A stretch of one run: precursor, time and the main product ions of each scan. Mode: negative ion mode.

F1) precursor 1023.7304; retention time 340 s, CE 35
**Vs, > 70 %** 281.248	295.227
**S, 30–70 %** 601.344	937.300	695.385	821.418	258.995	620.506	834.777	357.851

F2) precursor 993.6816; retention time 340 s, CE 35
**Vs, > 70 %** 281.248	338.284	656.182
**S, 30–70 %** 465.771	574.419	233.858	458.685	543.737	177.786	311.667

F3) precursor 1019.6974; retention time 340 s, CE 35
**Vs, > 70 %** 281.248
**S, 30–70 %** 728.253	566.554	301.850	365.300	127.116	100.059	129.103
**M, 10–30 %** 109.996

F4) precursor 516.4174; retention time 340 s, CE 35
**Vs, > 70 %** 260.035	232.963	415.444	412.401	281.154	349.755	134.891

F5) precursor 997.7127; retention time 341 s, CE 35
**Vs, > 70 %** 255.231	295.226	253.216
**S, 30–70 %** 281.247	297.242	249.779	210.862	221.086	108.041	114.979

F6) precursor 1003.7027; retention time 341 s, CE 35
**Vs, > 70 %** 281.248
**S, 30–70 %** 469.811	373.832	186.817	558.809	841.908	925.923	570.097	293.209	400.024

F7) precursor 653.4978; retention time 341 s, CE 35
**Vs, > 70 %** 350.733	396.792	201.916	227.132

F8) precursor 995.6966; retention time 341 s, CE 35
**Vs, > 70 %** 255.232
**S, 30–70 %** 840.359	281.247	526.259	253.218	683.329	410.736	532.030
**M, 10–30 %** 277.137	229.251

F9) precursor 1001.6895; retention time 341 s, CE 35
**Vs, > 70 %** 281.247
**S, 30–70 %** 295.226	937.672	817.059	692.726	386.930	418.126	441.282	670.973	874.392

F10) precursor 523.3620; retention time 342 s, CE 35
**Vs, > 70 %** 368.314	145.909	435.657	428.820	482.834	226.789	107.993	115.895	470.514	289.803

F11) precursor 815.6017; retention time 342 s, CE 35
**Vs, > 70 %** 815.601
**M, 10–30 %** 197.117	179.107	281.247	255.232	279.231	253.216	579.390
**W, ≤ 10 %** 553.374	161.096

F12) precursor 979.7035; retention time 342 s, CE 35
**Vs, > 70 %** 255.231	408.374	834.596	861.541	201.766	240.829	925.141	842.627
**S, 30–70 %** 144.132	151.873

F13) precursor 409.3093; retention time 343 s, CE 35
**Vs, > 70 %** 409.309
**M, 10–30 %** 68.958
**W, ≤ 10 %** 257.039	219.945	391.232	95.966	102.870	225.097

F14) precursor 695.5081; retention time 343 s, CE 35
**Vs, > 70 %** 281.247
**S, 30–70 %** 293.210	293.076	486.498	135.040	110.861	234.009	450.536	553.261	211.201

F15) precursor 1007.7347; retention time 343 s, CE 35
**Vs, > 70 %** 297.241	361.380	640.478	742.132	365.022
**S, 30–70 %** 140.048	127.163

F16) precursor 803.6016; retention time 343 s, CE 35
**Vs, > 70 %** 803.600
**S, 30–70 %** 125.096	281.247	295.226
**M, 10–30 %** 525.377	539.356	187.097
**W, ≤ 10 %** 527.393	442.754	664.380

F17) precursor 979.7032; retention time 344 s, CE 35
**Vs, > 70 %** 253.216	295.227	359.857	147.893	293.355	225.193	169.087
**S, 30–70 %** 126.024	145.835	113.972

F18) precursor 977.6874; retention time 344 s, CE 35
**Vs, > 70 %** 418.430	554.810	255.232	547.462	730.953	923.431	387.332	295.227	373.282	311.050

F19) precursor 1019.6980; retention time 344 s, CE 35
**Vs, > 70 %** 281.247
**S, 30–70 %** 279.232	343.228	317.209	455.130	242.095	196.763	143.024
**M, 10–30 %** 100.996

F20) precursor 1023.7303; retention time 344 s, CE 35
**Vs, > 70 %** 281.247
**S, 30–70 %** 295.226	964.880	620.223	314.971	450.223	295.269	281.868	135.146	125.835

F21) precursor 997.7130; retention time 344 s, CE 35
**Vs, > 70 %** 255.231
**S, 30–70 %** 281.247	295.226
**M, 10–30 %** 402.810	815.154	331.808	293.210	660.120	702.559	832.365

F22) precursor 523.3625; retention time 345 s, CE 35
**Vs, > 70 %** 70.061	512.005	105.921	74.896

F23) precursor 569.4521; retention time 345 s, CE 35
**Vs, > 70 %** 391.233
**S, 30–70 %** 523.330
**W, ≤ 10 %** 278.849	239.976	411.453	256.226	232.872

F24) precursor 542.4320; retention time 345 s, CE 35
**Vs, > 70 %** 269.302	264.100	177.864	171.933	157.129	79.003

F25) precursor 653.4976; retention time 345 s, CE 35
**Vs, > 70 %** 402.715	587.957	111.965	260.221	212.998	230.810	411.238	143.085	109.993

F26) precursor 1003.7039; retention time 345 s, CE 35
**Vs, > 70 %** 364.919	281.247	434.775	299.737	255.900	309.983	279.250	158.839
**S, 30–70 %** 114.877	103.033

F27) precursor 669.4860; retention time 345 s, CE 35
**Vs, > 70 %** 374.770	146.951	106.937
**S, 30–70 %** 109.884

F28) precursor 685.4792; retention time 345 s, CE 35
**Vs, > 70 %** 509.327	641.415
**S, 30–70 %** 491.889	597.217	574.334	328.665	180.188	544.342	131.953	399.054

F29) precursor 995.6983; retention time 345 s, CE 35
**Vs, > 70 %** 255.231	281.247	253.216	940.950
**S, 30–70 %** 203.138	224.274	192.100	256.964	210.094	114.850

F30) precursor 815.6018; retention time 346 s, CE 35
**Vs, > 70 %** 815.601
**M, 10–30 %** 279.232	197.117	255.232	179.106
**W, ≤ 10 %** 253.216	281.247	237.220	550.653	136.173

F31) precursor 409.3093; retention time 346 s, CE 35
**Vs, > 70 %** 409.309
**W, ≤ 10 %** 285.220	91.034	64.085	178.834

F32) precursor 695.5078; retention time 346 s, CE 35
**Vs, > 70 %** 281.248
**S, 30–70 %** 614.083	441.295	530.408	368.044	426.422	528.987	222.099

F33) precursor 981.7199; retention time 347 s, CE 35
**Vs, > 70 %** 281.246	253.216	255.231	249.284	691.440	295.226
**S, 30–70 %** 238.802	158.975	139.922	163.077

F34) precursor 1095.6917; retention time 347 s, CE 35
**Vs, > 70 %** 396.774	855.687	894.858	263.981	153.190	297.141	195.246	224.231

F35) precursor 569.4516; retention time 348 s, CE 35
**Vs, > 70 %** 391.232
**S, 30–70 %** 523.329
**W, ≤ 10 %** 505.318	100.076	356.246	224.258	93.066	175.021	108.857	326.052

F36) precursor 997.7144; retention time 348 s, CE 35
**Vs, > 70 %** 255.231
**S, 30–70 %** 281.246
**M, 10–30 %** 269.212	446.239	291.195	728.565	836.127	634.442	678.683	293.212

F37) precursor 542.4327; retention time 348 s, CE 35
**Vs, > 70 %** 173.404
**M, 10–30 %** 173.413	88.147	370.560
**W, ≤ 10 %** 217.904	357.705	122.660	89.576	75.649	125.460

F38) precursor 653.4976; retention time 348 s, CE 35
**Vs, > 70 %** 97.065	469.564	163.047
**S, 30–70 %** 103.016	100.045

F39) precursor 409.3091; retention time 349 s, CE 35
**Vs, > 70 %** 409.310
**M, 10–30 %** 209.953	103.118	120.869	153.145	162.988	136.842	114.136
**W, ≤ 10 %** 271.933

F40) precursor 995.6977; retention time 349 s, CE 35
**Vs, > 70 %** 255.231
**S, 30–70 %** 356.007	380.173	170.932	416.504	253.216	576.777	277.899	653.867	355.148

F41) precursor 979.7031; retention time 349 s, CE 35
**Vs, > 70 %** 255.231
**S, 30–70 %** 914.815	817.583	253.216	297.241	310.326	336.375	457.469	594.832	155.120

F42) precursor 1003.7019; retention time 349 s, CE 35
**Vs, > 70 %** 281.247
**S, 30–70 %** 295.227	884.211	469.520	758.054	392.466	415.485	261.883	427.421	133.064

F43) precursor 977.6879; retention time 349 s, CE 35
**Vs, > 70 %** 913.676	255.232
**S, 30–70 %** 566.283	357.308	504.424	648.500	363.655	534.177	297.242	542.114

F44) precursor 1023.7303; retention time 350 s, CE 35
**Vs, > 70 %** 281.247
**S, 30–70 %** 293.212
**M, 10–30 %** 213.155	339.790	261.937	461.537	218.128	387.478	374.127	144.903

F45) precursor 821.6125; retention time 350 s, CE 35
**Vs, > 70 %** 821.611
**W, ≤ 10 %** 281.247	617.986	185.117	536.163	355.217	264.160	535.378	255.231	144.892

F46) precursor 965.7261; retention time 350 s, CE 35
**Vs, > 70 %** 594.132	160.108	182.906	274.894	232.986
**S, 30–70 %** 128.163	143.819	102.872	125.096	115.949

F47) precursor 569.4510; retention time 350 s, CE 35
**Vs, > 70 %** 391.232
**S, 30–70 %** 523.329
**W, ≤ 10 %** 126.829	75.953

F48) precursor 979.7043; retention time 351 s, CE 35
**Vs, > 70 %** 255.232
**S, 30–70 %** 281.247	329.232	293.210	253.217	311.760	363.294	654.451	494.424	443.859

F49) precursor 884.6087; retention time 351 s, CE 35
**Vs, > 70 %** 283.263	454.937	479.584	241.012	456.323	869.385	692.191	707.094
**S, 30–70 %** 241.881	147.937

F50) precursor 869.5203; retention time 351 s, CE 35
**Vs, > 70 %** 673.527	636.569	706.260	508.213	112.985	604.376	468.743	425.314	637.112	475.879

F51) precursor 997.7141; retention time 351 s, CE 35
**Vs, > 70 %** 255.232
**S, 30–70 %** 293.210
**M, 10–30 %** 281.246	255.218	309.207	878.186	530.033	209.117	155.107	295.226

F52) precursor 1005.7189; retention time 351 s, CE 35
**Vs, > 70 %** 281.247	295.226	600.317	705.514
**S, 30–70 %** 334.782	515.512	159.943	255.233	638.132	162.984

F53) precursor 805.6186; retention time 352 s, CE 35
**Vs, > 70 %** 761.421	629.520	125.096	281.247	761.620
**S, 30–70 %** 253.216	255.231	297.243	227.200	283.263

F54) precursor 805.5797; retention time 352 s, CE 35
**Vs, > 70 %** 627.518
**S, 30–70 %** 759.614
**M, 10–30 %** 187.060	125.096	281.247	283.263	279.231	255.232	169.050
**W, ≤ 10 %** 800.568

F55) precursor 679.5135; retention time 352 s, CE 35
**Vs, > 70 %** 97.065	281.248	679.513	622.057
**S, 30–70 %** 353.104	88.052	149.179

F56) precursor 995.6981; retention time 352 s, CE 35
**Vs, > 70 %** 255.231
**S, 30–70 %** 253.216
**M, 10–30 %** 356.119	163.801	265.236	135.836	102.110	109.862	99.124	102.885

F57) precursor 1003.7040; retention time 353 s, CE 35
**Vs, > 70 %** 281.247
**S, 30–70 %** 295.226	556.587	864.090	604.610	602.441	712.566	348.708	196.173	165.797

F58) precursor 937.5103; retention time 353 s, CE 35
**Vs, > 70 %** 112.985	746.997
**S, 30–70 %** 790.242	483.967	631.443	538.620	260.145	170.025	174.935	102.863

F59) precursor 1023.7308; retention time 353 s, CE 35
**Vs, > 70 %** 281.247
**M, 10–30 %** 293.210	279.232	295.226	297.243	609.276	869.510	171.102	465.050	748.368

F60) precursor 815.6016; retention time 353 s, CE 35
**Vs, > 70 %** 815.601
**M, 10–30 %** 281.247	197.117	253.216
**W, ≤ 10 %** 179.106	579.388	551.356	241.107	151.112	647.329

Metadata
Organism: Homo sapiens
Mass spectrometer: Obitrap ID-X Tribrid
Decomposition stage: Fresh
Time: 2-10 days (fresh, pre-placement)
Method: HILIC, negative ESI, metabolomics
Clinical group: deceased body donor
Material: tibial bone
Dataset: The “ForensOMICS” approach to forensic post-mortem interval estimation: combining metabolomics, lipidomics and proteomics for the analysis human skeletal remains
